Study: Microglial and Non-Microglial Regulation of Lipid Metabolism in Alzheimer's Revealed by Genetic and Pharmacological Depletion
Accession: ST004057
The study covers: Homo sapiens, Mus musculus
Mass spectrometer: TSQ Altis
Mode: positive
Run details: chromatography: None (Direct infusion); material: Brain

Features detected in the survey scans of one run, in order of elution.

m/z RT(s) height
811.7 57 2.7e5
902.4 57 2.6e5
583.5 57 2.4e5
532.2 57 2.4e5
775.3 58 2.8e5
736.9 58 2.3e5
519.2 58 4.2e5
518.3 58 3.6e5
600.6 59 4.7e5
663.4 59 2.8e5
852.7 59 5.0e5
577.3 59 3.3e5
898.6 59 3.0e5
716.6 59 2.5e5
691.4 60 4.7e5
579.5 60 2.8e5
955.8 60 2.3e5
651.0 60 2.9e5
997.4 60 2.8e5
849.5 301 4.7e5
660.6 301 3.6e5
729.1 301 2.6e5
778.5 301 2.6e5
612.0 301 2.5e5
660.0 301 2.3e5
652.3 302 5.6e5
752.1 302 3.2e5
615.4 303 5.6e5
614.3 303 5.3e5
870.6 303 3.5e5
677.6 303 3.1e5
676.8 303 2.6e5
700.5 304 9.2e5
646.8 304 2.5e5
729.5 305 5.8e5
635.1 305 2.8e5
662.3 306 3.5e5
797.3 306 3.0e5
664.4 306 3.0e5
663.6 306 2.9e5
630.4 306 2.6e5
700.1 306 2.4e5
632.9 306 2.3e5
631.4 307 7.5e5
632.3 307 5.9e5
633.3 307 4.8e5
922.2 307 2.5e5
811.6 307 3.4e5
902.7 307 2.8e5
653.4 308 5.0e5
853.0 308 2.6e5
884.8 308 2.5e5
977.4 309 3.1e5
671.3 309 2.6e5
921.4 309 2.4e5
685.4 310 6.9e5
903.2 310 3.6e5
623.2 311 2.9e5
729.8 311 2.5e5
641.3 311 8.6e5
997.6 311 3.2e5
671.6 312 4.1e5
631.1 312 2.7e5
866.8 312 2.4e5
619.0 312 2.3e5
703.5 313 4.2e5
976.6 313 3.3e5
609.6 313 2.3e5
668.5 314 9.2e5
839.5 314 4.7e5
667.4 314 4.0e5
838.5 314 3.4e5
666.5 314 3.3e5
953.7 314 3.0e5
612.4 314 2.8e5
640.4 315 1.0e6
639.3 315 5.7e5
710.4 315 3.7e5
827.5 315 4.1e5
987.6 315 2.5e5
709.7 315 2.4e5
780.5 316 8.5e5
895.4 316 4.0e5
804.1 316 2.8e5
811.3 316 2.5e5
894.4 316 2.3e5
922.5 317 2.8e5
617.0 317 2.5e5
677.4 318 4.7e5
862.2 318 3.2e5
676.5 318 2.3e5
672.5 319 4.3e5
927.9 319 2.4e5
930.8 320 1.2e6
821.5 321 4.7e5
820.6 321 4.3e5
944.6 321 3.3e5
735.4 322 5.4e5
634.5 322 4.0e5
829.4 322 3.1e5
905.0 322 2.3e5
701.5 323 7.6e5
896.2 323 2.4e5
683.5 323 8.2e5
625.3 323 5.5e5
779.6 323 2.9e5
633.0 323 2.4e5
679.4 324 5.0e5
717.5 324 4.2e5
660.4 324 2.5e5
760.5 325 5.1e5
700.9 325 2.5e5
946.8 326 1.5e6
732.5 326 3.5e5
706.4 326 2.3e5
916.4 327 3.2e5
615.0 327 2.5e5
725.4 327 5.8e5
803.5 327 5.3e5
647.3 327 5.2e5
646.3 327 4.8e5
727.3 327 3.1e5
828.4 328 3.4e5
914.7 328 3.0e5
779.3 328 2.7e5
618.3 328 2.6e5
638.5 329 3.4e5
846.6 329 3.3e5
736.0 329 2.6e5
667.1 329 2.5e5
639.7 329 2.5e5
685.5 330 6.4e5
642.4 330 4.6e5
753.1 330 3.0e5
901.7 330 2.5e5
711.0 331 3.3e5
629.5 331 7.1e5
754.5 331 6.4e5
630.4 331 5.1e5
749.2 331 2.3e5
671.5 332 4.4e5
712.5 332 3.0e5
915.6 332 2.8e5
875.4 333 2.9e5
660.8 333 2.4e5
661.6 333 2.3e5
747.4 333 2.3e5
862.5 334 3.5e5
950.8 334 2.3e5
629.2 335 2.7e5
648.8 335 2.5e5
760.7 335 2.3e5
669.4 335 9.6e5
923.2 335 2.6e5
920.6 335 2.5e5
656.7 336 2.5e5
739.5 337 8.1e5
635.3 337 4.1e5
634.4 337 3.9e5
927.4 338 3.5e5
657.2 338 2.3e5
752.0 339 2.8e5
785.1 339 2.5e5
967.8 339 2.6e5
909.3 339 2.5e5
697.5 340 6.6e5
827.5 340 2.5e5
637.3 341 7.9e5
821.7 341 6.3e5
714.8 341 3.7e5
609.3 342 2.8e5
835.5 343 5.2e5
676.5 343 3.6e5
986.6 343 2.6e5
818.6 344 5.7e5
759.3 344 4.5e5
758.4 344 3.7e5
717.7 344 2.3e5
628.4 345 5.1e5
704.4 345 4.2e5
617.0 345 2.4e5
675.4 346 2.8e5
603.6 346 2.4e5
713.1 346 2.4e5
833.6 347 4.8e5
879.3 347 4.2e5
821.4 347 2.7e5
745.6 348 3.3e5
744.4 348 3.0e5
854.1 348 2.9e5
854.5 348 2.5e5
892.3 348 2.3e5
755.5 349 5.6e5
923.6 349 3.3e5
654.1 349 2.6e5
603.1 349 2.6e5
760.7 349 2.4e5
773.6 349 2.3e5
714.5 350 4.4e5
715.4 350 4.0e5
